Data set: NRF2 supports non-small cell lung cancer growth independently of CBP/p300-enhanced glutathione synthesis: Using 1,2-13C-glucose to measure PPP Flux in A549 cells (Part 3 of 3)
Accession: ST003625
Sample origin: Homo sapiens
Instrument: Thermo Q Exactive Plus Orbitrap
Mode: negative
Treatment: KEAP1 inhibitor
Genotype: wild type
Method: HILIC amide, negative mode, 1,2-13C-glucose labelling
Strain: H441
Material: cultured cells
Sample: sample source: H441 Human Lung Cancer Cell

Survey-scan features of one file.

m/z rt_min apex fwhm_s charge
74.023 4.43 7.3e6 3 -
566.043 4.43 5.7e6 3 1
140.961 4.46 6.4e6 4 1
124.000 4.46 5.0e6 16 -
141.016 4.49 9.1e8 27 -
216.099 4.49 9.5e6 2 1
298.102 4.49 5.4e6 2 -
398.120 4.50 1.1e7 2 1
316.117 4.50 1.8e7 2 1
242.080 4.50 9.1e6 2 1
562.126 4.50 5.8e6 2 1
480.123 4.50 7.9e6 2 1
141.010 4.53 7.3e6 6 -
197.057 4.53 5.3e6 3 -
142.019 4.54 4.1e7 14 1
141.070 4.55 6.7e6 7 1
186.038 4.55 7.4e6 2 -
213.049 4.57 6.7e6 4 -
678.053 4.57 6.7e6 3 1
514.047 4.58 3.1e7 3 1
596.050 4.58 1.4e7 3 1
131.045 4.58 6.0e6 2 -
306.077 4.58 1.2e8 2 1
328.059 4.58 1.0e8 2 1
410.062 4.58 8.7e7 2 1
432.044 4.58 5.3e7 2 1
350.041 4.58 5.2e7 2 1
214.048 4.58 2.7e7 2 1
296.052 4.58 1.1e7 3 1
396.046 4.58 8.1e6 2 1
378.055 4.58 5.4e6 2 1
418.028 4.58 5.2e6 2 1
146.045 4.59 5.5e7 2 1
250.031 4.59 2.1e7 2 1
414.037 4.59 9.8e6 3 1
228.049 4.59 8.9e6 2 1
168.027 4.60 2.0e7 2 1
332.034 4.60 1.4e7 2 1
140.961 4.60 5.0e6 5 -
496.041 4.60 6.4e6 3 1
578.044 4.61 5.0e6 3 1
140.962 4.61 6.0e6 2 -
141.010 4.63 6.6e6 6 -
619.020 4.64 6.8e6 4 1
179.055 4.64 2.3e8 3 1
239.077 4.64 1.6e8 3 1
715.039 4.64 1.6e7 4 1
633.036 4.64 3.4e7 4 1
225.061 4.64 1.4e7 3 1
161.045 4.64 8.4e6 3 1
141.071 4.64 6.1e6 3 -
140.962 4.66 6.2e6 3 -
141.011 4.66 5.6e6 7 -
610.970 4.67 5.5e6 2 -
446.964 4.68 2.1e7 2 1
528.967 4.68 1.1e7 2 1
78.958 4.68 7.3e7 2 -
364.961 4.68 3.7e7 4 1
506.902 4.68 1.0e7 4 1
268.942 4.68 7.2e6 4 -
588.905 4.68 5.6e6 2 1
282.958 4.69 6.0e7 4 1
424.899 4.69 1.6e7 4 1
200.954 4.69 8.6e6 5 -
402.917 4.69 7.3e6 4 1
566.840 4.69 5.7e6 4 -
260.892 4.69 1.5e7 4 -
456.847 4.70 1.1e7 2 -
620.769 4.70 5.9e6 2 -
216.928 4.70 3.7e7 5 -
336.888 4.70 1.5e7 4 -
478.828 4.70 1.5e7 3 -
358.870 4.70 1.5e7 4 -
198.917 4.70 1.3e7 5 -
576.805 4.70 6.4e6 2 -
178.972 4.71 1.1e8 5 -
78.958 4.71 7.8e7 4 -
298.932 4.71 1.9e7 4 -
320.914 4.71 1.5e7 4 -
500.810 4.71 1.3e7 3 1
164.956 4.71 1.1e7 4 -
238.910 4.71 9.9e6 4 -
440.873 4.71 8.8e6 4 1
598.788 4.71 5.8e6 2 -
462.813 4.71 4.9e6 3 -
260.976 4.71 3.9e7 5 1
342.896 4.71 2.2e7 4 1
462.855 4.71 1.2e7 4 1
380.851 4.71 1.1e7 3 -
522.792 4.71 7.9e6 3 -
380.935 4.71 6.1e6 4 -
451.822 4.71 5.0e6 3 -
96.968 4.72 3.0e8 4 -
484.837 4.72 9.4e6 4 1
305.023 4.72 7.6e7 2 1
387.026 4.72 4.7e7 2 1
469.029 4.72 1.8e7 2 1
291.008 4.72 1.0e7 2 -
373.011 4.73 8.4e6 2 -
60.016 4.74 1.4e7 16 -
209.009 4.75 1.0e7 1 1
314.906 4.75 9.6e6 2 -
329.030 4.75 5.4e6 1 1
96.968 4.76 2.3e8 4 -
78.958 4.76 6.7e7 3 -
168.990 4.76 8.4e6 2 1
194.946 4.76 5.9e7 2 -
176.935 4.76 4.2e7 2 -
127.000 4.76 6.9e6 2 -
230.015 4.77 5.5e6 3 1
402.995 4.77 7.9e6 2 1
628.057 4.77 6.6e6 2 1
377.114 4.77 6.2e6 3 1
379.121 4.77 5.1e6 3 1
606.075 4.78 1.1e8 3 1
608.081 4.78 4.7e7 3 1
610.088 4.78 3.0e7 3 1
302.534 4.78 1.4e7 2 2
60.016 4.78 1.1e7 1 -
612.095 4.78 1.1e7 3 1
303.537 4.78 6.5e6 2 2
78.958 4.79 4.1e7 2 -
60.016 4.79 1.0e7 1 -
134.017 4.79 8.6e6 1 -
174.946 4.80 1.0e7 5 -
540.054 4.80 5.7e6 2 -
197.057 4.80 9.2e6 3 1
300.049 4.80 8.8e6 2 1
115.003 4.81 9.8e6 6 1
60.016 4.82 1.2e7 1 -
112.936 4.83 2.1e7 2 -
78.958 4.83 2.2e7 2 -
60.016 4.84 1.3e7 3 -
88.987 4.85 1.2e7 2 -
154.974 4.85 8.1e6 3 1
156.981 4.85 6.8e6 3 -
184.985 4.86 6.7e6 2 1
186.992 4.86 5.3e6 2 1
333.060 4.87 1.8e7 2 1
78.958 4.88 2.6e7 3 -
166.974 4.88 1.3e7 3 1
168.981 4.88 1.0e7 3 1
282.953 4.88 5.0e6 2 -
264.943 4.88 1.9e7 2 1
266.949 4.88 1.5e7 3 1
176.926 4.88 8.0e6 3 -
567.055 4.89 1.0e7 3 -
568.058 4.89 6.8e6 3 -
569.061 4.89 5.7e6 3 -
96.959 4.90 3.6e8 2 1
194.927 4.90 1.2e8 2 1
88.987 4.90 2.4e7 4 -
60.016 4.90 1.3e7 5 1
78.958 4.92 1.4e7 6 -
248.973 4.92 1.9e7 209 -
168.042 4.94 5.9e6 3 1
354.062 4.95 5.7e6 2 1
115.003 4.95 5.6e6 6 -
88.987 4.95 2.6e7 2 1
60.016 4.95 1.3e7 1 -
154.027 4.95 9.7e6 3 1
134.017 4.95 6.3e6 5 -
88.987 4.96 2.6e7 5 1
96.968 4.97 2.9e7 8 -
140.011 5.00 8.3e6 3 -
338.067 5.01 5.0e6 2 1
88.987 5.01 2.6e7 2 -
239.982 5.02 1.3e7 2 1
167.996 5.02 6.7e6 2 1
265.043 5.02 6.0e7 3 1
60.016 5.02 1.3e7 6 -
198.955 5.02 5.7e6 2 1
134.017 5.04 5.1e6 1 -
88.987 5.06 2.3e7 2 -
60.016 5.06 1.2e7 2 -
247.057 5.06 6.1e6 2 1
88.987 5.07 2.4e7 2 -
280.036 5.08 6.2e6 5 -
133.013 5.09 1.9e8 4 1
78.958 5.09 1.6e7 3 -
115.003 5.09 1.5e7 4 1
89.023 5.09 5.1e6 3 1
228.064 5.09 1.9e7 4 1
242.080 5.10 1.6e8 4 1
168.042 5.10 1.3e8 4 1
60.016 5.10 1.2e7 1 1
425.146 5.10 9.7e6 3 1
60.016 5.11 1.3e7 1 -
60.016 5.12 1.1e7 1 -
88.987 5.13 2.4e7 3 -
60.016 5.13 1.3e7 1 -
134.017 5.16 5.9e6 1 -
60.016 5.16 1.2e7 2 -
60.016 5.20 1.2e7 1 1
60.016 5.21 1.2e7 1 -
305.069 5.24 9.0e7 2 2
611.145 5.24 3.6e7 2 1
172.957 5.24 5.3e6 2 -
134.017 5.24 5.0e6 3 -
60.016 5.27 1.3e7 3 -
